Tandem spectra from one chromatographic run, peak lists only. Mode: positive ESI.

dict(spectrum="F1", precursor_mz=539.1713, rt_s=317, peaks=[(212.9280, 0.215), (252.9458, 0.403), (310.9786, 0.354), (317.9476, 0.231), (335.8687, 0.302), (336.9276, 0.277), (394.9424, 0.231), (434.9885, 1.000), (436.0073, 0.270), (444.7722, 0.150), (463.8675, 0.178), (478.9646, 0.442), (480.0236, 0.424), (493.0034, 0.394), (494.0859, 0.254), (497.2456, 0.148), (501.1475, 0.179), (523.1387, 0.174)])

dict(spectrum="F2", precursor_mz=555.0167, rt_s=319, peaks=[(268.9737, 0.313), (294.9116, 0.799), (308.8865, 0.586), (310.9156, 0.473), (410.8890, 0.394), (421.9498, 0.262), (434.8344, 0.257), (451.0572, 0.488), (466.9090, 0.278), (493.0849, 0.333), (494.9702, 1.000), (496.0817, 0.693), (506.0138, 0.274), (514.2092, 0.281), (520.0565, 0.337), (534.8999, 0.404), (537.0510, 0.484), (537.9949, 0.496)])

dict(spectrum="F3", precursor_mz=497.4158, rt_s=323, peaks=[(168.9496, 0.114), (208.9826, 0.435), (209.8705, 0.142), (238.8966, 0.164), (253.0157, 0.513), (266.9731, 1.000), (267.9737, 0.134), (280.9832, 0.132), (309.9600, 0.167), (356.8120, 0.105), (366.9934, 0.189), (395.8459, 0.131), (417.8977, 0.124), (423.0332, 0.775), (423.9515, 0.199), (435.1445, 0.699), (435.9840, 0.114), (479.0763, 0.569)])

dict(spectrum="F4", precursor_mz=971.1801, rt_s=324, peaks=[(495.0793, 0.015), (497.0569, 1.000), (498.0642, 0.135), (511.0783, 0.124), (512.0533, 0.025), (541.9280, 0.010)])

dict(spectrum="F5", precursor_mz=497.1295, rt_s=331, peaks=[(208.9421, 0.181), (250.9382, 0.736), (253.0383, 0.265), (266.9374, 1.000), (267.9599, 0.172), (308.8868, 0.087), (364.9866, 0.266), (367.0366, 0.087), (421.0137, 0.586), (422.0243, 0.256), (423.0188, 0.335), (433.0853, 0.419), (434.0206, 0.093), (435.1031, 0.234), (461.9840, 0.080), (477.0443, 0.192), (479.0224, 0.229), (480.0320, 0.157)])

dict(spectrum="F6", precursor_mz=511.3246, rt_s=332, peaks=[(208.8607, 0.247), (248.9344, 0.169), (266.9582, 0.524), (308.8627, 0.273), (324.8343, 0.167), (380.8029, 0.150), (388.9716, 0.236), (407.1235, 0.547), (408.1022, 0.184), (436.9467, 0.404), (438.3091, 0.141), (449.0376, 0.486), (450.9609, 1.000), (481.0417, 0.273), (491.8953, 0.141), (492.4503, 0.184), (492.9786, 0.625), (494.0728, 0.301)])

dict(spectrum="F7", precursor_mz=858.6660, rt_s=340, peaks=[(437.9050, 0.177), (454.9858, 0.310), (455.9596, 0.275), (456.9229, 0.201), (530.9524, 0.324), (542.8153, 0.206), (543.1434, 0.270), (596.0514, 0.469), (614.1077, 0.672), (615.1450, 0.305), (623.9836, 0.696), (624.9791, 0.248), (753.1709, 0.205), (754.1205, 1.000), (754.3517, 0.403), (755.3135, 0.396), (785.0718, 0.327), (839.7912, 0.225)])

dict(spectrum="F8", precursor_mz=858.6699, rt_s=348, peaks=[(456.9402, 0.457), (494.2232, 0.319), (494.9492, 0.344), (528.9780, 1.000), (530.0076, 0.379), (531.0016, 0.732), (532.0190, 0.387), (540.1957, 0.345), (543.0320, 0.305), (584.9432, 0.455), (587.0385, 0.297), (614.0521, 0.277), (623.8256, 0.328), (754.1623, 0.529), (755.1671, 0.420), (839.1843, 0.870), (840.1534, 0.783), (841.1389, 0.555)])

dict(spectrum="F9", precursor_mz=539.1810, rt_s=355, peaks=[(240.9668, 0.071), (248.9213, 0.329), (250.9482, 0.140), (253.0255, 0.421), (308.9381, 0.304), (393.0985, 0.106), (417.1659, 0.092), (433.0389, 0.582), (434.0230, 0.090), (435.0361, 1.000), (436.0399, 0.305), (460.9740, 0.079), (475.0773, 0.140), (477.0710, 0.379), (477.9428, 0.111), (479.0859, 0.629), (480.0606, 0.111), (519.0698, 0.177)])

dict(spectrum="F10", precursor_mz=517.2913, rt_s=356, peaks=[(209.0181, 0.882), (209.9910, 0.201), (268.8961, 0.188), (286.9764, 0.041), (463.0776, 0.341), (464.0465, 0.141), (479.0669, 0.057), (480.4471, 0.125), (481.0541, 0.939), (481.7771, 0.133), (482.0983, 0.203), (496.5327, 0.098), (497.0213, 0.436), (498.0758, 0.176), (499.0357, 1.000), (499.3575, 0.137), (499.6621, 0.045), (500.0505, 0.138)])

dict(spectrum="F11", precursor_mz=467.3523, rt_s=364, peaks=[(162.9063, 0.069), (222.0219, 0.269), (248.9493, 0.819), (249.7404, 0.107), (308.8013, 0.039), (309.0622, 0.027), (326.8970, 0.193), (328.8638, 0.057), (362.9875, 0.595), (364.0870, 0.099), (364.9253, 0.059), (407.0105, 1.000), (407.9043, 0.151), (422.9282, 0.144), (423.2766, 0.113), (446.9898, 0.092), (448.9904, 0.173), (451.0214, 0.087)])

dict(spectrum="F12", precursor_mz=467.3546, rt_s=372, peaks=[(152.9281, 0.142), (164.8969, 0.108), (248.9243, 0.160), (249.9066, 0.123), (278.8570, 0.122), (282.9945, 0.131), (292.7101, 0.130), (301.0224, 0.294), (308.8546, 0.152), (309.0637, 0.106), (338.8655, 0.131), (363.1469, 0.236), (368.7693, 0.272), (392.8202, 0.182), (395.0310, 1.000), (406.9821, 0.694), (414.0701, 0.340), (423.0701, 0.416)])

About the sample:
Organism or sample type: Fungi
Mass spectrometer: amaZon X
Preparation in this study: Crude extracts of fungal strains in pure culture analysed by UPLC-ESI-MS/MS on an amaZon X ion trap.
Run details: material: crude extract of pure fungal culture; setting: root endosphere isolate; method: UPLC-ESI-MS/MS, amaZon X
Study: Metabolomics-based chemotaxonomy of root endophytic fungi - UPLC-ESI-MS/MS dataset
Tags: Endophytes, Fungi
